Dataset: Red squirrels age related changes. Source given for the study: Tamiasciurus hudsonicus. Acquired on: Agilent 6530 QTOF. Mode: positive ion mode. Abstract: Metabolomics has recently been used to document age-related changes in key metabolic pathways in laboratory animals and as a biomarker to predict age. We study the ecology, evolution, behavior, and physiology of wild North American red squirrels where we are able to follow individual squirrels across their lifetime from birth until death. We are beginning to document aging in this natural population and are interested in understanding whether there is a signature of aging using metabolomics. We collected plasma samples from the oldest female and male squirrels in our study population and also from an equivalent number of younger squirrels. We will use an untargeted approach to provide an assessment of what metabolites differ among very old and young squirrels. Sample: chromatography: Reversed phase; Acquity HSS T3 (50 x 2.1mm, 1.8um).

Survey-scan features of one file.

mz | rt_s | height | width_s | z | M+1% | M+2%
813.912 | 1613 | 1.7e5 | 9 | 1 | 51 | 14
835.902 | 1613 | 1.2e5 | 6 | 1 | 51 | 15
168.994 | 1619 | 3.4e4 | 24 | - | - | -
920.001 | 1619 | 2.8e4 | 24 | - | - | -
185.001 | 1620 | 3.4e4 | 24 | - | - | -
882.007 | 1621 | 3.0e4 | 25 | - | - | -
850.910 | 1621 | 2.4e4 | 9 | 1 | 56 | 20
84.953 | 1622 | 3.7e4 | 24 | - | - | -
909.035 | 1622 | 2.7e4 | 15 | - | - | -
908.033 | 1624 | 4.5e4 | 25 | - | - | -
643.693 | 1626 | 2.3e5 | 5 | 1 | 41 | 10
168.983 | 1628 | 3.4e4 | 19 | - | - | -
801.688 | 1630 | 9.9e4 | 10 | 1 | 50 | 14
823.669 | 1630 | 5.1e4 | 6 | 1 | 52 | 16
84.960 | 1637 | 3.7e4 | 19 | - | - | -
143.959 | 1637 | 3.9e4 | 19 | - | - | -
908.778 | 1637 | 2.9e4 | 19 | - | - | -
907.775 | 1639 | 4.6e4 | 19 | - | - | -
882.004 | 1639 | 3.0e4 | 39 | - | - | -
184.986 | 1642 | 3.3e4 | 19 | - | - | -
876.694 | 1644 | 2.5e4 | 4 | - | - | -
876.938 | 1645 | 2.6e4 | 8 | 1 | 66 | -
712.760 | 1647 | 2.9e4 | 28 | 1 | 29 | -
711.757 | 1649 | 6.0e4 | 26 | - | - | -
369.422 | 1651 | 2.6e4 | 27 | - | - | -
687.747 | 1652 | 5.0e4 | 22 | 1 | 47 | 14
670.782 | 1667 | 2.5e4 | 7 | - | - | -
837.915 | 1678 | 7.8e4 | 7 | 1 | 52 | 15
815.926 | 1678 | 1.5e5 | 11 | 1 | 52 | 15
688.752 | 1692 | 3.0e4 | 18 | - | - | -
687.749 | 1694 | 6.1e4 | 18 | - | - | -
904.001 | 1702 | 9.5e4 | 72 | 1 | 60 | -
645.708 | 1706 | 3.1e4 | 8 | 1 | 44 | -
878.951 | 1720 | 3.4e4 | 11 | - | - | -
901.057 | 1721 | 3.6e4 | 92 | - | - | -
906.016 | 1732 | 3.3e5 | 104 | - | - | -
907.020 | 1735 | 2.0e5 | 99 | - | - | -
650.809 | 1775 | 3.5e4 | 10 | 1 | 49 | 13
672.775 | 1775 | 8.1e4 | 10 | - | - | -
673.788 | 1776 | 3.0e4 | 8 | - | - | -
